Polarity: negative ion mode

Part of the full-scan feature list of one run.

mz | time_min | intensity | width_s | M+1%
500.914 | 0.71 | 4.1e2 | 3 | -
516.892 | 0.71 | 4.1e2 | 4 | 48
503.912 | 0.71 | 1.6e2 | 3 | -
388.936 | 0.71 | 1.4e2 | 3 | -
304.914 | 0.71 | 1.3e2 | 5 | -
272.954 | 0.72 | 8.7e2 | 5 | -
288.934 | 0.72 | 5.3e2 | 4 | 23
402.911 | 0.72 | 3.7e2 | 4 | 36
273.958 | 0.72 | 3.0e2 | 4 | -
502.913 | 0.72 | 2.9e2 | 3 | -
386.935 | 0.72 | 2.6e2 | 4 | -
630.871 | 0.72 | 2.0e2 | 4 | 61
532.870 | 0.72 | 1.8e2 | 4 | -
614.895 | 0.72 | 1.6e2 | 3 | 56
387.939 | 0.72 | 1.3e2 | 3 | -
744.849 | 0.72 | 1.3e2 | 3 | -
646.845 | 0.72 | 1.3e2 | 3 | -
745.847 | 0.72 | 1.1e2 | 3 | -
730.868 | 0.72 | 9.0e1 | 3 | -
747.849 | 0.72 | 7.9e1 | 3 | -
534.869 | 0.72 | 7.7e1 | 3 | -
776.801 | 0.72 | 6.0e1 | 3 | -
859.825 | 0.72 | 5.9e1 | 2 | -
862.820 | 0.72 | 5.6e1 | 2 | -
426.910 | 0.72 | 5.3e1 | 4 | 45
114.986 | 0.73 | 3.3e2 | 5 | -
274.955 | 0.73 | 3.2e2 | 5 | -
174.954 | 0.73 | 2.8e2 | 5 | -
762.825 | 0.73 | 8.6e1 | 3 | -
860.842 | 0.73 | 7.1e1 | 3 | -
146.959 | 0.73 | 6.5e1 | 3 | -
874.803 | 0.73 | 6.4e1 | 3 | 74
275.955 | 0.73 | 6.2e1 | 4 | -
763.805 | 0.73 | 5.6e1 | 3 | -
990.787 | 0.73 | 4.8e1 | 2 | -
418.891 | 0.74 | 1.2e2 | 4 | -
115.989 | 0.74 | 6.0e1 | 5 | -
158.975 | 0.76 | 8.4e2 | 6 | 20
326.899 | 0.77 | 6.2e2 | 2 | -
328.900 | 0.77 | 2.1e2 | 2 | -
412.857 | 0.77 | 1.9e2 | 2 | -
145.930 | 0.77 | 6.1e1 | 3 | -
380.839 | 0.78 | 1.2e3 | 3 | -
548.759 | 0.78 | 9.1e2 | 3 | -
464.800 | 0.78 | 8.7e2 | 3 | -
800.639 | 0.78 | 7.0e2 | 3 | 12
632.721 | 0.78 | 6.9e2 | 3 | -
716.681 | 0.78 | 6.5e2 | 2 | -
884.602 | 0.78 | 4.7e2 | 3 | -
550.759 | 0.78 | 4.6e2 | 3 | -
718.683 | 0.78 | 4.4e2 | 4 | -
466.800 | 0.78 | 3.7e2 | 3 | -
886.606 | 0.78 | 3.6e2 | 3 | -
382.838 | 0.78 | 3.5e2 | 4 | -
1138.488 | 0.78 | 3.0e2 | 2 | 29
1222.452 | 0.78 | 2.5e2 | 2 | -
1220.451 | 0.78 | 2.0e2 | 2 | -
280.907 | 0.78 | 1.7e2 | 3 | -
1304.406 | 0.78 | 1.5e2 | 2 | -
532.786 | 0.78 | 1.1e2 | 3 | -
1221.437 | 0.78 | 1.1e2 | 3 | -
1137.479 | 0.78 | 9.8e1 | 4 | -
296.878 | 0.79 | 1.3e3 | 3 | -
212.919 | 0.79 | 4.6e2 | 3 | -
298.879 | 0.79 | 3.5e2 | 3 | -
112.984 | 0.79 | 2.2e2 | 4 | -
364.868 | 0.79 | 1.5e2 | 3 | -
214.919 | 0.79 | 8.5e1 | 3 | -
381.848 | 0.79 | 7.1e1 | 3 | -
468.800 | 0.79 | 6.4e1 | 2 | -
196.945 | 0.79 | 6.2e1 | 2 | -
806.596 | 0.79 | 1.0e3 | 2 | -
890.558 | 0.79 | 6.7e2 | 2 | -
722.637 | 0.79 | 6.4e2 | 2 | -
892.558 | 0.79 | 6.1e2 | 2 | -
554.717 | 0.79 | 5.1e2 | 3 | -
724.637 | 0.79 | 3.9e2 | 2 | -
1058.485 | 0.79 | 3.3e2 | 2 | -
812.561 | 0.79 | 3.2e2 | 2 | -
810.596 | 0.79 | 2.4e2 | 2 | -
1472.303 | 0.79 | 8.2e1 | 3 | -
1436.318 | 0.79 | 6.1e1 | 4 | -
128.956 | 0.80 | 2.7e3 | 4 | -
386.797 | 0.80 | 5.6e2 | 2 | -
728.600 | 0.80 | 2.8e2 | 2 | -
130.958 | 0.80 | 2.6e2 | 5 | -
472.760 | 0.80 | 2.6e2 | 2 | -
304.836 | 0.80 | 2.2e2 | 2 | -
476.717 | 0.80 | 2.1e2 | 2 | -
876.579 | 0.80 | 1.2e2 | 4 | -
1380.371 | 0.80 | 5.6e1 | 3 | -
173.103 | 0.81 | 3.3e2 | 3 | -
706.658 | 0.81 | 1.9e2 | 3 | -
1362.335 | 0.81 | 7.1e1 | 3 | -
257.065 | 0.82 | 3.0e2 | 3 | -
131.081 | 0.82 | 1.6e2 | 5 | -
145.059 | 0.83 | 8.5e2 | 2 | -
131.044 | 0.83 | 7.4e2 | 2 | -
104.033 | 0.83 | 5.5e2 | 2 | -
132.028 | 0.84 | 7.1e2 | 2 | -
110.899 | 0.84 | 3.4e2 | 2 | -
127.049 | 0.84 | 2.3e2 | 2 | -
333.055 | 0.84 | 1.4e2 | 5 | -
114.020 | 0.84 | 7.7e1 | 2 | -
162.936 | 0.85 | 2.3e3 | 2 | -
245.040 | 0.85 | 2.1e2 | 5 | -
146.966 | 0.85 | 1.4e2 | 2 | -
195.048 | 0.85 | 1.2e2 | 3 | -
364.838 | 0.85 | 3.0e2 | 2 | -
164.938 | 0.85 | 2.0e2 | 2 | -
465.790 | 0.85 | 1.9e2 | 2 | -
538.720 | 0.85 | 1.6e2 | 2 | -
336.816 | 0.85 | 8.6e1 | 3 | -
437.771 | 0.85 | 8.4e1 | 2 | -
128.034 | 0.87 | 8.2e1 | 5 | -
107.993 | 0.87 | 6.6e1 | 5 | -
102.055 | 0.87 | 6.5e1 | 3 | -
165.040 | 0.87 | 6.1e1 | 6 | -
602.997 | 0.88 | 1.2e2 | 2 | -
135.028 | 0.90 | 8.4e1 | 3 | -
478.134 | 0.90 | 5.4e1 | 3 | -
299.030 | 0.90 | 5.3e1 | 3 | -
316.738 | 0.91 | 2.1e2 | 4 | -
126.905 | 0.91 | 6.6e1 | 5 | -
606.071 | 0.92 | 1.5e2 | 7 | -
318.739 | 0.92 | 9.9e1 | 4 | -
565.040 | 0.93 | 5.0e2 | 15 | 19
606.060 | 0.93 | 1.8e2 | 5 | -
263.890 | 0.93 | 8.4e1 | 2 | -
404.098 | 0.94 | 1.2e3 | 3 | -
341.103 | 0.94 | 9.6e2 | 3 | -
377.081 | 0.94 | 7.8e2 | 4 | 16
1161.259 | 0.94 | 5.5e2 | 2 | 40
604.164 | 0.94 | 3.6e2 | 2 | 34
262.055 | 0.94 | 2.7e2 | 3 | -
405.107 | 0.94 | 2.1e2 | 3 | -
920.094 | 0.94 | 1.6e2 | 3 | -
323.030 | 0.94 | 1.4e2 | 3 | -
1262.209 | 0.94 | 1.2e2 | 2 | -
425.073 | 0.94 | 1.1e2 | 3 | -
945.117 | 0.94 | 1.0e2 | 4 | -
882.158 | 0.94 | 1.0e2 | 2 | -
267.068 | 0.94 | 8.2e1 | 4 | -
649.164 | 0.94 | 7.1e1 | 2 | -
135.920 | 0.94 | 6.5e1 | 3 | -
922.105 | 0.94 | 5.9e1 | 3 | -
363.001 | 0.94 | 4.8e1 | 4 | -
422.018 | 0.95 | 1.4e3 | 3 | -
781.192 | 0.95 | 7.9e2 | 2 | -
601.123 | 0.95 | 7.0e2 | 2 | -
242.075 | 0.95 | 6.3e2 | 2 | -
819.136 | 0.95 | 4.4e2 | 3 | 33
175.022 | 0.95 | 4.2e2 | 2 | -
440.081 | 0.95 | 3.7e2 | 2 | -
209.064 | 0.95 | 3.4e2 | 2 | -
683.217 | 0.95 | 3.2e2 | 2 | 26
424.019 | 0.95 | 2.8e2 | 2 | -
423.027 | 0.95 | 2.3e2 | 2 | -
376.035 | 0.95 | 2.3e2 | 2 | -
1503.371 | 0.95 | 2.2e2 | 2 | -
1004.205 | 0.95 | 2.0e2 | 2 | -
441.075 | 0.95 | 1.9e2 | 4 | -
189.004 | 0.95 | 1.8e2 | 2 | -
575.005 | 0.95 | 1.8e2 | 4 | -
342.113 | 0.95 | 1.8e2 | 3 | -
179.054 | 0.95 | 1.8e2 | 3 | -
503.156 | 0.95 | 1.7e2 | 3 | -
567.154 | 0.95 | 1.7e2 | 2 | -
917.119 | 0.95 | 1.6e2 | 4 | -
224.066 | 0.95 | 1.6e2 | 3 | -
643.162 | 0.95 | 1.4e2 | 2 | -
261.069 | 0.95 | 1.2e2 | 6 | -
955.066 | 0.95 | 1.2e2 | 4 | -
113.033 | 0.95 | 1.1e2 | 3 | -
517.144 | 0.95 | 9.0e1 | 2 | -
491.984 | 0.95 | 5.2e1 | 3 | -
117.017 | 0.95 | 4.7e1 | 4 | -
194.934 | 0.95 | 4.7e1 | 3 | -
337.075 | 0.96 | 2.8e2 | 3 | -
115.002 | 0.96 | 1.6e2 | 5 | -
306.074 | 0.96 | 1.2e2 | 3 | -
232.885 | 0.96 | 1.1e2 | 5 | -
760.062 | 0.96 | 1.0e2 | 3 | -
478.035 | 0.96 | 6.8e1 | 3 | -
133.013 | 0.97 | 1.5e2 | 9 | -
577.983 | 0.97 | 9.4e1 | 4 | -
232.883 | 1.02 | 1.0e2 | 4 | -
323.029 | 1.03 | 4.8e1 | 10 | -
606.072 | 1.05 | 5.7e1 | 3 | -
142.997 | 1.11 | 6.5e1 | 15 | -
422.016 | 1.12 | 4.8e1 | 4 | -
503.156 | 1.16 | 9.4e1 | 5 | 25
344.032 | 1.18 | 6.7e1 | 3 | -
272.085 | 1.18 | 6.2e1 | 3 | -
493.950 | 1.21 | 1.0e2 | 10 | -
272.088 | 1.21 | 7.2e1 | 5 | -
254.074 | 1.22 | 4.3e1 | 7 | -
175.022 | 1.23 | 5.1e1 | 12 | -
137.008 | 1.23 | 4.7e1 | 22 | -
259.014 | 1.25 | 4.8e1 | 5 | -
